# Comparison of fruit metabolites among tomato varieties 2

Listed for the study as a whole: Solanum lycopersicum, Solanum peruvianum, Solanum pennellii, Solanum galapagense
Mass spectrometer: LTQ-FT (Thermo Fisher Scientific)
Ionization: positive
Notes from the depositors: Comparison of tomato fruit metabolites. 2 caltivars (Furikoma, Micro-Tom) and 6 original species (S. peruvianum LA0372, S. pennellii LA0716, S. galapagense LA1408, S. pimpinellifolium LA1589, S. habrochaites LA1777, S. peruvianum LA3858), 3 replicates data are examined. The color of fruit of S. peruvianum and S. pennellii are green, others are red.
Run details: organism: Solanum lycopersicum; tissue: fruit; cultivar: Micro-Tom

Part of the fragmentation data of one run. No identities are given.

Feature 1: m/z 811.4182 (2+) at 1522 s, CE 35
Large, > 15 %:
680.2182, 680.9914, 736.7835, 737.4005, 788.5340, 1165.4517
Small, ≤ 15 %:
666.1738, 722.7659, 728.0763, 793.6486, 1066.4172, 1164.4448, 1166.5513, 1222.5480

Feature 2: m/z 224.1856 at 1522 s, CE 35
Large, > 15 %:
207.1652
Small, ≤ 15 %:
183.0281, 197.0439, 208.1764

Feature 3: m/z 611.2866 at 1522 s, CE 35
Large, > 15 %:
195.1009, 397.2718, 398.2870, 399.2740, 448.2710, 449.2345, 450.3311, 579.2711
Small, ≤ 15 %:
196.1901, 366.1737, 367.2816, 437.1720, 438.1202, 593.3049

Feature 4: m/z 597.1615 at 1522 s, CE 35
Large, > 15 %:
273.1914, 315.0972, 324.9722, 381.1723, 417.1923, 553.2170, 578.5114, 579.1318
Small, ≤ 15 %:
195.1086, 339.1809, 385.3865, 399.1797, 435.1252, 561.0679

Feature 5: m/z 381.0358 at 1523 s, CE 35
Large, > 15 %:
312.0349, 312.9631

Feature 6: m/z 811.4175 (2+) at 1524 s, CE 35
Large, > 15 %:
666.4346, 680.2300, 736.7709, 737.4567, 788.4771, 1165.4563
Small, ≤ 15 %:
680.8597, 681.5535, 722.7708, 727.9809, 793.6285, 1066.4437, 1166.5038, 1222.5078

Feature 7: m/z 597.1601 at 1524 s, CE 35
Large, > 15 %:
315.0887, 381.1960, 417.1077, 578.9517
Small, ≤ 15 %:
195.0951, 273.0459, 325.0669, 339.0142, 385.1740, 399.1239, 435.2639, 459.1224, 553.2360, 561.0632

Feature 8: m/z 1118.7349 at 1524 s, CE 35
Large, > 15 %:
391.4122, 435.2576, 479.5237, 519.2812, 528.1904, 605.8120, 776.4037, 794.3146, 835.2937, 883.9834, 899.3934, 958.3458
Small, ≤ 15 %:
902.6912, 1082.2588

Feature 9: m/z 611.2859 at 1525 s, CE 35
Large, > 15 %:
397.2452, 398.2537, 399.2499, 448.2766, 449.2383, 450.2369, 579.2122
Small, ≤ 15 %:
195.1155, 366.2646, 367.2846, 370.1985, 437.2716, 438.2334, 593.2988

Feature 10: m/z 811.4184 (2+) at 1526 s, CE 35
Large, > 15 %:
680.4747, 736.9644, 788.4673, 1165.5310
Small, ≤ 15 %:
666.3452, 679.8211, 722.3784, 723.0828, 728.0604, 794.0334, 1066.3855, 1164.4808, 1166.5190, 1222.5708

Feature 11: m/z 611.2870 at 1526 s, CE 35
Large, > 15 %:
397.3554, 398.2983, 399.3249, 448.2498, 449.2399, 450.2894, 579.3084
Small, ≤ 15 %:
195.1802, 303.1688, 366.2567, 367.3538, 370.2501, 437.3157, 438.2881

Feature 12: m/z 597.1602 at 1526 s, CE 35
Large, > 15 %:
273.1068, 315.0234, 324.9464, 380.9564, 560.9719, 578.9825
Small, ≤ 15 %:
194.9935, 351.1905, 363.2291, 399.2616, 417.0770, 435.1587, 459.1210, 553.2418

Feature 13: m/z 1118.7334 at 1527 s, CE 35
Large, > 15 %:
648.2806, 673.4766, 690.7859, 776.5997, 794.0518, 919.3016, 956.2983, 1018.2512, 1060.9033, 1086.5547
Small, ≤ 15 %:
1032.7612, 1100.4348

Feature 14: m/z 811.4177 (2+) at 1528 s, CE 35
Large, > 15 %:
666.2426, 680.5079, 736.7530, 737.4195, 788.4549, 1165.4580
Small, ≤ 15 %:
667.0487, 679.8118, 722.9675, 793.6539, 1066.5278, 1164.4836, 1166.4846, 1222.4778

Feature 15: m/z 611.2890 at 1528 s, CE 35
Large, > 15 %:
397.2872, 398.3148, 399.2923, 448.2286, 449.2458, 450.3298, 579.2934
Small, ≤ 15 %:
195.1328, 196.1768, 366.2661, 367.2571, 437.2611, 438.2970, 593.2839

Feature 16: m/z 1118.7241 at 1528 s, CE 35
Large, > 15 %:
617.9168, 794.3043, 892.3807, 941.3586, 956.4449, 989.2705, 1090.4647, 1100.8132
Small, ≤ 15 %:
534.0230, 1082.0132

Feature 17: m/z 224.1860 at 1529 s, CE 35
Large, > 15 %:
182.9786, 207.1280, 208.1691
Small, ≤ 15 %:
206.0540

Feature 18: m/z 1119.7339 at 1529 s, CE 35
Large, > 15 %:
904.4442, 939.2788, 956.4075, 957.4471, 1063.0116
Small, ≤ 15 %:
674.6371, 776.8803, 795.2041, 828.4120, 921.3014, 937.4443, 1006.4636, 1043.2893

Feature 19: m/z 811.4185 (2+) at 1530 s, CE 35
Large, > 15 %:
680.1766, 680.9503, 736.7413, 737.5099, 788.5167, 1165.5217
Small, ≤ 15 %:
666.1837, 666.9366, 722.7723, 728.0242, 794.1045, 1066.4567, 1164.5402, 1222.4623

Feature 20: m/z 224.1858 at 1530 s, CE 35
Large, > 15 %:
182.9870, 207.0510, 208.0117
Small, ≤ 15 %:
159.0827, 178.1183, 196.1074, 196.9627, 206.0224

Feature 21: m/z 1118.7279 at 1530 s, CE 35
Large, > 15 %:
519.4222, 646.0496, 690.4926, 709.0340, 793.2469, 796.4279, 956.4116, 987.4458, 995.4346
Small, ≤ 15 %:
860.3252, 920.1835

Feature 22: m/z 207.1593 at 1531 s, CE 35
Large, > 15 %:
89.0423, 133.1105, 145.1794, 151.0261
Small, ≤ 15 %:
189.0954

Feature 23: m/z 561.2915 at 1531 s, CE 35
Large, > 15 %:
273.1815, 279.2203, 398.2783, 399.0219, 417.0499, 474.5003, 477.0594, 491.4373, 511.7290, 515.3272, 534.9286, 542.6251, 543.2429, 551.9928

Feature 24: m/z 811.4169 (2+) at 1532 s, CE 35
Large, > 15 %:
680.5432, 736.9234, 788.5369
Small, ≤ 15 %:
666.1227, 666.9268, 679.9333, 723.0140, 793.6598, 802.1458, 1066.4243, 1164.5137, 1165.4893, 1166.4550, 1222.5813

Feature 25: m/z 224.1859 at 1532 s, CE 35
Large, > 15 %:
206.1501, 207.1311
Small, ≤ 15 %:
166.0004, 179.9825, 183.0086, 188.0960, 196.1944, 197.0193, 208.0969, 216.0325

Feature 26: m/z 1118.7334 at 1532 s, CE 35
Large, > 15 %:
578.4706, 598.2452, 610.4611, 794.8038, 813.0488, 874.4558, 907.6620, 912.4673, 924.1427, 937.6758, 955.6790, 1074.6659, 1085.4340

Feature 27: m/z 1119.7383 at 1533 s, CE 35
Large, > 15 %:
502.4748, 759.4525, 795.2324, 807.5212, 920.6404, 921.2516, 939.4518, 956.9941, 957.7051, 1019.2328, 1021.0944, 1075.6057, 1087.7184, 1102.5706

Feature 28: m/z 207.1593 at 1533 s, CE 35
Large, > 15 %:
133.0703, 145.0758, 151.0542
Small, ≤ 15 %:
189.1865

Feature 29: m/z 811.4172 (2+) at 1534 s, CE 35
Large, > 15 %:
680.2408, 736.8049, 737.5856, 788.5394, 1165.5676
Small, ≤ 15 %:
666.1870, 666.9122, 680.8759, 722.7630, 793.9960, 1066.4430, 1164.6926, 1166.5923, 1222.4888

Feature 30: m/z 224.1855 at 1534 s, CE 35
Large, > 15 %:
182.9474, 207.1281, 208.0454
Small, ≤ 15 %:
154.1232, 161.1020, 196.9138

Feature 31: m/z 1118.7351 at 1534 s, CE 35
Large, > 15 %:
561.3854, 576.0383, 591.0991, 793.3226, 829.6252, 848.6432, 850.1011, 912.5426, 956.0547, 970.1062, 997.3723
Small, ≤ 15 %:
646.4464, 776.3381, 830.9022

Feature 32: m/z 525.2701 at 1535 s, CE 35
Large, > 15 %:
259.2562
Small, ≤ 15 %:
165.1421, 171.1055, 185.2229, 201.1505, 231.1588, 277.2708, 507.2470

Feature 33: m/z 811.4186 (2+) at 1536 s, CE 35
Large, > 15 %:
680.4733, 736.9229
Small, ≤ 15 %:
666.2316, 679.8034, 723.0446, 737.9218, 788.3358, 789.0075, 794.0478, 1066.5964, 1164.4335, 1165.5266, 1166.5294, 1222.6282

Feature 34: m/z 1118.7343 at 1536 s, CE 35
Large, > 15 %:
393.4229, 559.9862, 956.2645, 1100.3113
Small, ≤ 15 %:
373.2203, 794.2054, 843.4412

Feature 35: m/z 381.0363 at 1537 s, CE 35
Large, > 15 %:
311.9499, 312.9892

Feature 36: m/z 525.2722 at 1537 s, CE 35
Large, > 15 %:
259.2094, 277.1318
Small, ≤ 15 %:
159.1685, 165.0891, 199.2345, 201.1772, 203.1718, 241.2139, 489.1007, 507.1617

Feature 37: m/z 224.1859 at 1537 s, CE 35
Large, > 15 %:
182.9907, 207.1503, 208.1396
Small, ≤ 15 %:
192.9411, 196.2055, 197.1078, 200.8862, 206.2012, 210.0460

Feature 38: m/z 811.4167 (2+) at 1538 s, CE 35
Large, > 15 %:
680.5807, 736.9402, 788.4688
Small, ≤ 15 %:
666.2070, 666.9943, 679.8967, 722.9858, 728.0189, 737.9333, 793.5803, 1066.5791, 1164.6490, 1165.5669, 1222.4879

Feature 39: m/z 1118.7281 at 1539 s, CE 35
Large, > 15 %:
316.1400, 519.5552, 827.3673, 904.6741, 938.4148, 1056.7195, 1059.8954, 1086.1925, 1100.1438

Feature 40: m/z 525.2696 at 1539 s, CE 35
Large, > 15 %:
259.2419
Small, ≤ 15 %:
165.2113, 179.1859, 185.1648, 201.2452, 203.1581, 217.2586, 231.1469, 241.2640, 277.2544, 489.2819

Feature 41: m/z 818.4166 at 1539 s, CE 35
Large, > 15 %:
679.7220, 680.3632, 736.2329, 736.8937, 777.7509, 786.5510
Small, ≤ 15 %:
472.3188, 665.7722, 666.4446, 722.6458, 727.6297, 744.4154, 778.4280, 800.9218

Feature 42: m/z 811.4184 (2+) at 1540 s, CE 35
Large, > 15 %:
680.2184, 680.9185, 736.7615, 737.4833, 788.4354, 1165.5721
Small, ≤ 15 %:
666.1786, 722.8096, 723.4590, 793.4498, 794.1135, 1066.4319, 1164.6400, 1222.5157

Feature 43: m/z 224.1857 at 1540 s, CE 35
Large, > 15 %:
207.1375, 208.1522
Small, ≤ 15 %:
152.0814, 158.9426, 173.2204, 182.9992, 187.0486, 189.0492, 189.9680, 191.9958, 196.2062, 197.1047, 206.0415

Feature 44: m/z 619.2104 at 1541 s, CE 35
Large, > 15 %:
294.7662, 308.1055, 309.1950, 351.3867, 537.8834, 587.2896, 601.2963
Small, ≤ 15 %:
439.0625, 456.7481, 490.0709, 502.0226, 575.3989, 584.2680, 600.6223

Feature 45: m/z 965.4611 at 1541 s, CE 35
Large, > 15 %:
550.4569, 622.6290, 628.9651, 665.4285, 716.5607, 785.3527, 807.4825, 817.5342, 865.0916, 880.5768, 921.4372, 928.8057, 937.8364, 947.2676

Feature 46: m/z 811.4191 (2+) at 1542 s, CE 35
Large, > 15 %:
680.2210, 680.9404, 722.7776, 736.7306, 737.4565, 788.5073, 1165.5906
Small, ≤ 15 %:
666.2314, 793.7766, 1065.4426, 1066.5190, 1164.5929, 1166.5198, 1222.4775

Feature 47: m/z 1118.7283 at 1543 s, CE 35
Large, > 15 %:
430.2626, 540.0629, 822.4794, 838.5248, 870.1238, 888.1324, 1056.0641, 1074.1980, 1081.9409, 1100.6826

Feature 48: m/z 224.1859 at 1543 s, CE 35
Large, > 15 %:
182.9959, 207.0815, 208.1149
Small, ≤ 15 %:
178.0635, 196.9316, 199.0052, 205.9715

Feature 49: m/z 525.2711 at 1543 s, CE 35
Large, > 15 %:
259.1929
Small, ≤ 15 %:
157.1999, 159.1747, 161.0343, 165.0829, 179.2269, 185.2236, 191.2293, 199.2324, 203.1233, 231.2563, 241.2429, 277.2088, 507.1788

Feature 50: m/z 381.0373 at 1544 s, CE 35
Large, > 15 %:
311.9640, 312.9663

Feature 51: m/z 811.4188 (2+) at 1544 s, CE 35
Large, > 15 %:
666.2346, 680.2438, 681.0203, 736.7154, 737.4232, 788.4953, 1165.5479
Small, ≤ 15 %:
722.8116, 793.3323, 794.1447, 1066.4897, 1164.5923, 1166.5256, 1222.5486

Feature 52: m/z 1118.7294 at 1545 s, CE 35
Large, > 15 %:
379.1907, 647.6399, 659.3680, 794.2772, 829.3798, 831.7836, 855.6263, 956.5701, 1100.4758
Small, ≤ 15 %:
531.1395, 681.4633, 740.4140, 786.6392, 1018.2384

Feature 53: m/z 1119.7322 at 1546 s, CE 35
Large, > 15 %:
484.1031, 795.4088, 860.8768, 957.2657, 1057.4294, 1101.5088
Small, ≤ 15 %:
759.5675, 794.7059, 839.2426, 904.5802, 924.2046, 938.7076, 954.6553, 1047.2764

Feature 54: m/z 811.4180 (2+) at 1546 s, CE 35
Large, > 15 %:
666.2134, 680.2091, 680.9595, 722.8130, 736.7491, 737.5054, 788.5801, 1165.5254
Small, ≤ 15 %:
727.9189, 793.9995, 1066.4462, 1164.4402, 1166.4297, 1222.5104

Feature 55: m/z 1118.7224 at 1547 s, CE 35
Large, > 15 %:
388.7667, 669.0469, 955.0073, 956.2631, 1074.4042, 1100.5791
Small, ≤ 15 %:
519.2445, 1082.5306

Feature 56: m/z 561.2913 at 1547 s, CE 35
Large, > 15 %:
417.3805, 474.4300, 480.1503, 481.5015, 543.3465
Small, ≤ 15 %:
371.6633, 415.1909, 431.3516, 463.6610, 464.7361, 471.0767, 483.3239, 538.9299, 545.3182

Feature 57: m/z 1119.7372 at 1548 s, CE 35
Large, > 15 %:
461.3917, 658.3845, 795.5450, 829.3115, 835.5177, 913.3831, 921.4706, 939.1693, 957.2444, 958.2386, 1084.4709, 1101.4583

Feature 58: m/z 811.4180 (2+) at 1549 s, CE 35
Large, > 15 %:
680.3853, 736.4417, 737.0755, 1165.5392
Small, ≤ 15 %:
666.4810, 723.0908, 728.1895, 788.2787, 788.9760, 793.7173, 1066.3945, 1164.5035, 1166.4626, 1222.5072

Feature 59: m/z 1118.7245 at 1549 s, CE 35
Large, > 15 %:
451.2475, 505.4094, 550.4803, 650.9803, 808.0496, 829.5236, 938.7941, 956.3528, 1074.4762, 1100.6793
Small, ≤ 15 %:
579.3262, 629.3777

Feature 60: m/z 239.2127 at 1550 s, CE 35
Large, > 15 %:
87.1006, 133.0566, 144.1395, 165.0831, 168.9017, 179.0256, 204.9312, 208.0136, 220.9890, 222.1446
Small, ≤ 15 %:
138.0405, 175.0187, 212.1872, 237.0947

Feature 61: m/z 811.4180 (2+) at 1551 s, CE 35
Large, > 15 %:
680.5291, 736.9680
Small, ≤ 15 %:
666.2787, 679.9283, 722.7988, 723.4708, 788.3199, 789.0307, 793.6568, 794.4561, 1066.4902, 1164.5952, 1165.5182, 1222.4652

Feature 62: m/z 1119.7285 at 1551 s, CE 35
Large, > 15 %:
532.3461, 590.1193, 642.1450, 777.6121, 830.1108, 903.5795, 939.4122, 957.2898, 987.3560, 1021.3665, 1065.4756, 1101.4424
Small, ≤ 15 %:
633.4899, 882.5226

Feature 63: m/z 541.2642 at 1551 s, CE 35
Large, > 15 %:
491.2952, 497.7740, 509.6502, 525.6767
Small, ≤ 15 %:
399.2655, 404.8945, 453.7209, 456.2247, 475.2053, 482.1352, 483.8721, 519.5793, 524.5342, 533.3122

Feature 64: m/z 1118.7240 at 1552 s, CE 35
Large, > 15 %:
435.2081, 513.3992, 583.4301, 647.8643, 687.9353, 702.0942, 717.3715, 794.3005, 811.4750, 820.9329, 938.1050, 956.1914, 984.1986, 1100.5535

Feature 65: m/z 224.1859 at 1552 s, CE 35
Large, > 15 %:
183.0637, 207.1370, 208.1593
Small, ≤ 15 %:
181.9884, 196.0383, 206.0382, 210.1474

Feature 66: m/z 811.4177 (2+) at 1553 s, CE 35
Large, > 15 %:
680.3711, 736.8054, 737.5655, 788.5114, 1165.5282
Small, ≤ 15 %:
666.4936, 723.1970, 728.1552, 793.6545, 1065.4055, 1066.4354, 1164.4242, 1166.5327, 1222.5812

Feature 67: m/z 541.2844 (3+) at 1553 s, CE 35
Large, > 15 %:
736.5320
Small, ≤ 15 %:
491.3404, 497.7707, 509.7590, 525.4680, 679.9627, 737.4133

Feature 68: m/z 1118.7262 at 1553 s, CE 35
Large, > 15 %:
513.9375, 678.2797, 790.0876, 794.4707, 956.2731, 1096.1902

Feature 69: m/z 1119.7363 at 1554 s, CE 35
Large, > 15 %:
601.0941, 777.1894, 788.5442, 795.0934, 795.7814, 937.7891, 939.2118, 948.2277, 956.2047, 957.3785, 980.9839, 1026.3479, 1075.4800, 1083.4999

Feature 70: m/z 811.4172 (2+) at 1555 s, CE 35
Large, > 15 %:
680.2637, 681.0827, 736.7984, 737.4651, 788.4820, 1165.5909
Small, ≤ 15 %:
666.2127, 723.0912, 793.3095, 794.0877, 1066.4889, 1164.6208, 1166.5659, 1222.5316

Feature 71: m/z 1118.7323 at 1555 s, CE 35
Large, > 15 %:
603.1267, 614.1271, 665.3235, 852.7308, 938.0094, 938.7340, 955.3164, 1010.4883, 1056.5444, 1059.4077, 1100.0552
Small, ≤ 15 %:
989.3271

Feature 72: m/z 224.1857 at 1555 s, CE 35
Large, > 15 %:
183.0049, 207.1365, 208.0909
Small, ≤ 15 %:
160.9376, 187.8761, 197.0853, 209.1473, 214.9908

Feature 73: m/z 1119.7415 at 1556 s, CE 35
Large, > 15 %:
334.2361, 445.1043, 777.1271, 795.2819, 913.4287, 957.2920, 1070.0912, 1075.1780
Small, ≤ 15 %:
509.2541, 679.9494, 726.2966, 829.8619, 990.3721, 1065.5679

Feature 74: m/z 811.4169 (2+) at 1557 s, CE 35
Large, > 15 %:
680.2490, 680.9902, 736.7772, 737.4788, 788.5128, 1165.5363
Small, ≤ 15 %:
666.1932, 722.8040, 728.1628, 793.6154, 1066.4952, 1164.5743, 1166.4894, 1222.5348

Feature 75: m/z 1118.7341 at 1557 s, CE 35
Large, > 15 %:
694.5396, 749.4939, 893.4257, 938.6454, 954.9674, 956.4998, 1082.3754
Small, ≤ 15 %:
794.6060

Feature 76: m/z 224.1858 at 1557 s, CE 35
Large, > 15 %:
183.0460, 207.0778, 208.1208
Small, ≤ 15 %:
152.1363, 194.2124, 196.0500, 196.9583, 199.0598, 200.8610, 215.1365

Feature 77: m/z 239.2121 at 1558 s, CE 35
Large, > 15 %:
133.0751, 155.0447, 168.1705, 183.2304, 196.1326, 204.1151, 208.2499, 221.2293
Small, ≤ 15 %:
86.0519, 173.9354, 198.0471, 201.7869, 203.1466, 224.2765

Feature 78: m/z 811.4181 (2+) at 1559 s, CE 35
Large, > 15 %:
680.3465, 736.9101, 788.5062, 1165.5059
Small, ≤ 15 %:
666.2481, 723.0238, 727.8062, 737.9813, 793.7128, 1065.5363, 1066.5295, 1164.4814, 1166.6035, 1222.5425

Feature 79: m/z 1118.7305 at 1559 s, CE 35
Large, > 15 %:
455.1813, 480.7496, 706.2102, 794.5940, 804.2911, 846.0873, 858.5514, 860.5435, 906.3538, 1100.3615
Small, ≤ 15 %:
1007.3486

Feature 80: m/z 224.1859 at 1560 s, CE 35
Large, > 15 %:
183.0083, 207.1078, 208.1182
Small, ≤ 15 %:
150.1359, 161.0231, 178.2187, 197.0441, 199.0599, 206.0434

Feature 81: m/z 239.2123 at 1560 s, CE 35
Large, > 15 %:
119.0346, 151.1458, 166.1410, 167.1275, 168.8356, 183.2308, 190.2371, 208.1729, 211.0427, 221.1616, 224.1624
Small, ≤ 15 %:
89.1101, 180.0142, 198.0643

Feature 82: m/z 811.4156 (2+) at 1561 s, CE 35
Large, > 15 %:
680.3720, 736.9497, 1165.5165
Small, ≤ 15 %:
666.5180, 681.4327, 723.0164, 737.9442, 788.3029, 788.9946, 793.7537, 1066.5222, 1164.5189, 1166.5466, 1222.5684

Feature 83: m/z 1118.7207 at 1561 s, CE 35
Large, > 15 %:
631.7554, 724.3535, 794.6089, 869.9894, 894.3818, 920.1710, 956.3612, 1082.1763
Small, ≤ 15 %:
428.4473, 793.2270, 937.2174, 1074.2400, 1100.6056

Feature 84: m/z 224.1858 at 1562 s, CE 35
Large, > 15 %:
182.9549, 207.1308, 208.0954
Small, ≤ 15 %:
188.0858, 193.1047, 196.0131, 197.0252, 206.1083

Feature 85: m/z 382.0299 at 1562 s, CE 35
Large, > 15 %:
313.9672
Small, ≤ 15 %:
312.9287

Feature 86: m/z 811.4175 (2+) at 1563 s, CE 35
Large, > 15 %:
666.2384, 680.3664, 681.0003, 736.7963, 737.5955, 788.5253, 1165.5522
Small, ≤ 15 %:
667.0540, 679.7518, 722.9119, 793.6331, 1066.4927, 1164.5571, 1222.5054

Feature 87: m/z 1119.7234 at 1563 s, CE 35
Large, > 15 %:
665.2836, 777.1677, 795.4031, 895.5918, 897.0555, 903.7584, 908.8633, 939.4949, 957.0129, 979.4399, 1075.0129, 1101.3169
Small, ≤ 15 %:
857.4731, 1057.4912

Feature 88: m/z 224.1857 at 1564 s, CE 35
Large, > 15 %:
182.9052, 207.0883, 208.1753
Small, ≤ 15 %:
161.0618, 168.0560, 178.1815, 189.0999, 196.1192, 197.0109, 199.0654, 206.0974

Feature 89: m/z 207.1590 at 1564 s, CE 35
Large, > 15 %:
89.0434, 145.0751, 151.0322
Small, ≤ 15 %:
189.1224

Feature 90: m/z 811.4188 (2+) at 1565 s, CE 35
Large, > 15 %:
680.5076, 736.7888, 737.4695, 788.3024, 1165.5416
Small, ≤ 15 %:
666.1979, 679.8242, 722.7780, 789.0378, 793.6841, 1066.4615, 1164.5431, 1166.5020, 1222.5073

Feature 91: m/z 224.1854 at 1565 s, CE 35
Large, > 15 %:
182.9400, 207.0439, 208.1477
